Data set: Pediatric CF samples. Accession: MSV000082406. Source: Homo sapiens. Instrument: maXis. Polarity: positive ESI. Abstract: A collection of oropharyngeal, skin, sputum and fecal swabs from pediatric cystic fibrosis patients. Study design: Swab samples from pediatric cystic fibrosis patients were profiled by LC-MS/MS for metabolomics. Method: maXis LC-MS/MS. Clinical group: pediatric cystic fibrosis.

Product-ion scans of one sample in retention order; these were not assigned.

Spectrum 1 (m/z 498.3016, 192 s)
498.302 <100%>
479.243 <39%>
399.234 <55%>
336.201 <11%>
286.148 <26%>
268.139 <39%>
251.113 <35%>
241.146 <11%>
240.137 <16%>
209.090 <12%>

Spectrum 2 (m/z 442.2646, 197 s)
300.087 <12%>
233.072 <19%>
216.136 <9%>
215.136 <100%>
198.141 <8%>
197.119 <12%>
179.000 <9%>
169.128 <12%>
101.058 <13%>
86.090 <12%>

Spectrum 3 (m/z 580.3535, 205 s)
338.106 <18%>
337.103 <100%>
268.153 <6%>
267.156 <43%>
267.118 <4%>
265.137 <10%>
224.069 <4%>
209.112 <4%>
205.081 <5%>
149.052 <6%>

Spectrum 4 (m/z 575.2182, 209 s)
575.215 <13%>
366.137 <23%>
365.134 <100%>
338.106 <16%>
337.101 <77%>
265.136 <9%>
261.107 <28%>
217.082 <7%>
163.073 <10%>
136.070 <11%>

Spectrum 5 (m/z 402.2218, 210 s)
385.200 <19%>
293.154 <19%>
254.157 <45%>
237.126 <26%>
203.100 <39%>
185.098 <17%>
173.123 <100%>
160.132 <17%>
149.058 <22%>
86.095 <30%>

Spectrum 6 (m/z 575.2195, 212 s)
366.135 <14%>
365.134 <76%>
338.104 <19%>
337.102 <100%>
265.142 <10%>
261.107 <44%>
251.122 <9%>
197.129 <7%>
187.103 <8%>
181.055 <7%>

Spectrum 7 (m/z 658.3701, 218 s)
658.368 <100%>
639.348 <5%>
365.129 <8%>
337.102 <5%>
295.154 <5%>
249.132 <5%>
181.045 <5%>
157.068 <5%>
149.090 <5%>
86.090 <8%>

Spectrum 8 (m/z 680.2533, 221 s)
366.139 <22%>
365.133 <100%>
338.106 <10%>
337.102 <45%>

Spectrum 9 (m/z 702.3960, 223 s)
702.399 <100%>
654.341 <8%>
611.816 <8%>
572.239 <8%>
389.033 <7%>
365.129 <14%>
300.201 <7%>
163.072 <50%>
155.080 <7%>
120.070 <7%>

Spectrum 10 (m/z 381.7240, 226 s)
365.151 <43%>
298.099 <41%>
283.174 <36%>
262.116 <37%>
239.141 <45%>
177.113 <43%>
149.056 <91%>
133.082 <100%>
105.031 <49%>
89.058 <54%>

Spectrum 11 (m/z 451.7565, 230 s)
450.236 <21%>
401.226 <15%>
384.205 <10%>
352.193 <11%>
351.700 <12%>
254.161 <24%>
237.139 <8%>
201.122 <15%>
185.102 <11%>
173.125 <100%>

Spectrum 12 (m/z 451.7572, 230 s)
450.240 <16%>
449.237 <10%>
401.232 <18%>
384.199 <10%>
302.167 <9%>
254.158 <18%>
237.134 <10%>
201.119 <8%>
173.126 <100%>
86.093 <10%>

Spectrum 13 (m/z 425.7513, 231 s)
235.103 <30%>
221.135 <38%>
180.989 <20%>
177.105 <100%>
167.068 <47%>
137.056 <18%>
134.085 <22%>
133.082 <95%>
131.065 <22%>
89.053 <45%>

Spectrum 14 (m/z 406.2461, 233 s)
404.197 <7%>
337.106 <7%>
274.149 <6%>
273.152 <15%>
272.145 <100%>
271.082 <5%>
239.072 <6%>
225.140 <22%>
173.066 <6%>
133.083 <11%>

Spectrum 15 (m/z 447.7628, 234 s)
375.193 <25%>
285.109 <29%>
267.154 <100%>
265.138 <67%>
249.140 <23%>
177.109 <53%>
173.126 <25%>
133.078 <87%>
89.055 <64%>
87.039 <27%>

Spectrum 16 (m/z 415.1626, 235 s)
264.078 <16%>
263.077 <77%>
246.070 <7%>
245.066 <100%>
233.110 <8%>
233.076 <24%>
229.089 <10%>
227.054 <58%>
209.044 <17%>
189.041 <10%>

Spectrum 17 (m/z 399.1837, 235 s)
399.185 <28%>
381.175 <14%>
248.099 <20%>
247.099 <59%>
245.065 <12%>
231.085 <25%>
229.089 <100%>
211.085 <40%>
193.067 <48%>
191.075 <19%>

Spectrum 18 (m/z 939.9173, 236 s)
937.498 <8%>
862.384 <16%>
862.190 <8%>
862.139 <16%>
861.890 <33%>
861.640 <70%>
861.385 <100%>
861.136 <50%>
860.879 <32%>
843.637 <8%>

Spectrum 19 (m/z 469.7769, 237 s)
467.272 <10%>
435.214 <11%>
391.189 <11%>
353.216 <10%>
261.109 <13%>
177.110 <69%>
134.083 <10%>
133.082 <100%>
131.069 <10%>
89.056 <43%>

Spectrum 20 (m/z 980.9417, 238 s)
862.636 <17%>
862.138 <31%>
861.882 <37%>
861.638 <64%>
861.384 <100%>
861.132 <82%>
860.880 <32%>
843.630 <12%>
502.217 <26%>
501.209 <69%>

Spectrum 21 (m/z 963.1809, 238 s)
960.600 <20%>
861.619 <12%>
861.129 <16%>
844.647 <17%>
844.385 <19%>
844.130 <42%>
843.880 <59%>
843.630 <100%>
843.377 <44%>
843.123 <29%>

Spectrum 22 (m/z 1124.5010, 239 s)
1124.503 <100%>
1046.688 <4%>
993.211 <4%>
859.412 <4%>
843.882 <6%>
843.617 <4%>
843.372 <8%>
843.125 <6%>
501.217 <6%>
337.103 <11%>

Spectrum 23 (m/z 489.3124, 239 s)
337.099 <12%>
283.173 <22%>
281.144 <10%>
279.118 <13%>
243.126 <16%>
221.129 <22%>
177.109 <59%>
144.070 <12%>
133.082 <100%>
89.057 <13%>

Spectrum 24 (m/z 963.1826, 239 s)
961.595 <88%>
960.585 <100%>
943.561 <25%>
848.625 <18%>
844.134 <16%>
843.886 <56%>
843.623 <93%>
843.377 <46%>
843.128 <25%>
133.081 <16%>

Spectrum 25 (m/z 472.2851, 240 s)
268.096 <10%>
264.155 <11%>
263.122 <32%>
263.088 <10%>
262.109 <38%>
261.106 <100%>
233.073 <55%>
215.138 <21%>
133.083 <25%>
89.056 <15%>

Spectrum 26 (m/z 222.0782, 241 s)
201.041 <22%>
200.043 <25%>
199.042 <100%>
182.035 <10%>
181.032 <27%>
173.014 <8%>
163.021 <8%>
149.054 <15%>
147.048 <10%>
105.028 <42%>

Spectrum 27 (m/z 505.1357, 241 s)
314.057 <12%>
313.055 <42%>
295.046 <67%>
285.061 <100%>
267.052 <65%>
249.040 <25%>
215.020 <68%>
197.009 <25%>
178.998 <15%>
160.986 <16%>

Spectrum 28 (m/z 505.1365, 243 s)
313.057 <56%>
295.046 <73%>
285.062 <100%>
267.051 <66%>
249.040 <26%>
233.031 <13%>
215.020 <77%>
197.008 <26%>
179.000 <15%>
160.987 <14%>

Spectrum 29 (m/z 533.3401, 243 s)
323.180 <15%>
323.143 <11%>
283.173 <12%>
265.162 <9%>
233.074 <12%>
221.136 <25%>
177.108 <42%>
175.091 <10%>
133.082 <100%>
89.055 <20%>

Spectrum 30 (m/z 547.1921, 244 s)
338.106 <17%>
337.102 <100%>
233.075 <14%>
181.046 <5%>
